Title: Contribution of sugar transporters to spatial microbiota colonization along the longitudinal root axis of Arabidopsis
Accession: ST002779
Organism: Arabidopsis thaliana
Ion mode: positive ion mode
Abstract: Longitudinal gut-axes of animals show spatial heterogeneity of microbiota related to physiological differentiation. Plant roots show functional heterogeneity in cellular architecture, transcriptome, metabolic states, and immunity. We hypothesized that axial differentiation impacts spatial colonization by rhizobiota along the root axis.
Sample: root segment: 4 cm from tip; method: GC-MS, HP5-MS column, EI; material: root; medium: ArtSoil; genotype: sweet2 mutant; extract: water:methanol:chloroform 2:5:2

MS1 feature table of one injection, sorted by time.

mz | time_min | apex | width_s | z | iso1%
170.0 | 5.11 | 1.9e3 | 1 | - | -
60.1 | 5.14 | 4.5e3 | 2 | - | -
89.0 | 5.15 | 6.0e3 | 2 | - | -
119.0 | 5.15 | 4.7e3 | 3 | - | -
160.0 | 5.15 | 2.0e3 | 1 | - | -
144.0 | 5.15 | 1.9e3 | 2 | - | -
64.0 | 5.17 | 1.0e4 | 2 | - | -
99.0 | 5.17 | 6.9e3 | 3 | - | -
157.0 | 5.17 | 4.4e3 | 1 | - | -
141.0 | 5.17 | 4.3e3 | 2 | - | -
156.0 | 5.17 | 2.9e3 | 2 | - | -
175.0 | 5.17 | 1.2e3 | 2 | - | -
115.0 | 5.17 | 4.8e3 | 2 | - | -
102.0 | 5.17 | 3.5e3 | 2 | - | -
237.0 | 5.17 | 1.6e3 | 1 | - | -
159.0 | 5.17 | 1.5e3 | 2 | - | -
88.0 | 5.17 | 9.4e3 | 2 | - | -
208.0 | 5.17 | 8.7e3 | 1 | - | -
81.0 | 5.17 | 7.4e3 | 2 | - | -
121.0 | 5.17 | 4.3e3 | 1 | - | -
139.0 | 5.17 | 2.6e3 | 2 | - | -
209.0 | 5.17 | 2.5e3 | 1 | - | -
123.0 | 5.17 | 1.9e3 | 1 | - | -
98.1 | 5.18 | 7.9e3 | 3 | - | -
129.1 | 5.20 | 2.6e3 | 4 | - | -
159.0 | 5.21 | 1.4e3 | 2 | - | -
89.0 | 5.21 | 4.9e3 | 2 | - | -
221.0 | 5.23 | 2.3e3 | 2 | - | -
235.0 | 5.23 | 1.3e3 | 1 | - | -
142.0 | 5.23 | 1.9e3 | 2 | - | -
91.9 | 5.26 | 2.1e3 | 2 | - | -
223.0 | 5.27 | 1.4e3 | 1 | - | -
173.1 | 5.28 | 3.9e3 | 1 | - | -
178.0 | 5.28 | 1.5e3 | 1 | - | -
105.0 | 5.29 | 5.3e3 | 2 | - | -
205.0 | 5.30 | 1.5e3 | 1 | - | -
113.1 | 5.30 | 7.4e3 | 2 | - | -
99.1 | 5.30 | 4.8e3 | 2 | - | -
204.1 | 5.34 | 5.3e3 | 1 | - | -
189.0 | 5.34 | 3.2e3 | 1 | - | -
190.0 | 5.34 | 1.2e3 | 2 | - | -
129.0 | 5.35 | 2.1e3 | 2 | - | -
220.0 | 5.35 | 1.6e3 | 1 | - | -
228.0 | 5.35 | 1.5e3 | 1 | - | -
91.0 | 5.36 | 1.0e4 | 2 | - | -
90.0 | 5.36 | 7.8e3 | 1 | - | -
97.0 | 5.36 | 3.9e3 | 2 | - | -
92.0 | 5.36 | 2.5e3 | 2 | - | -
100.0 | 5.36 | 6.0e3 | 2 | - | -
116.0 | 5.36 | 2.7e3 | 5 | - | -
198.0 | 5.36 | 2.4e3 | 1 | - | -
96.0 | 5.38 | 6.3e3 | 1 | - | -
61.0 | 5.38 | 5.7e3 | 4 | - | -
124.0 | 5.38 | 3.9e3 | 1 | - | -
102.0 | 5.38 | 3.3e3 | 2 | - | -
111.0 | 5.38 | 2.7e3 | 2 | - | -
121.0 | 5.38 | 2.4e3 | 1 | - | -
95.0 | 5.38 | 1.7e3 | 5 | - | -
170.0 | 5.38 | 1.2e3 | 2 | - | -
216.1 | 5.39 | 1.0e4 | 1 | 1 | 19
125.0 | 5.39 | 9.6e3 | 1 | - | -
123.0 | 5.39 | 9.6e3 | 1 | - | -
137.0 | 5.39 | 8.0e3 | 1 | 1 | 15
156.0 | 5.39 | 8.0e3 | 1 | - | -
105.0 | 5.39 | 6.0e3 | 3 | - | -
87.0 | 5.39 | 5.4e3 | 2 | - | -
231.0 | 5.39 | 5.1e3 | 1 | 1 | 13
181.0 | 5.39 | 3.1e3 | 1 | - | -
212.9 | 5.39 | 1.3e3 | 1 | - | -
117.0 | 5.39 | 6.8e3 | 6 | - | -
115.0 | 5.40 | 4.4e3 | 3 | - | -
66.9 | 5.40 | 4.0e3 | 3 | - | -
150.0 | 5.40 | 3.7e3 | 3 | - | -
228.0 | 5.40 | 1.5e3 | 1 | - | -
101.0 | 5.40 | 4.5e3 | 2 | - | -
249.0 | 5.42 | 9.9e3 | 1 | 1 | 30
251.0 | 5.42 | 4.1e3 | 2 | 1 | 22
176.0 | 5.42 | 2.3e3 | 1 | - | -
162.9 | 5.42 | 1.7e3 | 1 | - | -
161.0 | 5.42 | 1.3e3 | 3 | - | -
202.9 | 5.42 | 1.3e3 | 1 | - | -
175.0 | 5.42 | 9.2e3 | 1 | - | -
262.1 | 5.42 | 8.6e3 | 1 | - | -
189.0 | 5.42 | 6.2e3 | 1 | - | -
174.0 | 5.42 | 2.3e3 | 1 | - | -
178.9 | 5.42 | 1.9e3 | 2 | - | -
190.0 | 5.42 | 1.7e3 | 2 | - | -
247.0 | 5.42 | 1.6e3 | 1 | - | -
234.9 | 5.42 | 1.4e3 | 1 | 1 | 23
159.1 | 5.42 | 5.3e3 | 2 | - | -
129.0 | 5.43 | 1.4e3 | 6 | - | -
140.0 | 5.43 | 2.6e3 | 2 | - | -
160.0 | 5.44 | 3.7e3 | 2 | - | -
216.0 | 5.47 | 6.9e3 | 1 | - | -
93.0 | 5.47 | 4.1e3 | 2 | - | -
89.0 | 5.49 | 4.4e3 | 2 | - | -
243.0 | 5.52 | 1.9e3 | 2 | 1 | 20
137.9 | 5.52 | 1.9e3 | 2 | - | -
121.0 | 5.52 | 4.5e3 | 1 | 1 | 12
112.1 | 5.52 | 5.9e3 | 1 | - | -
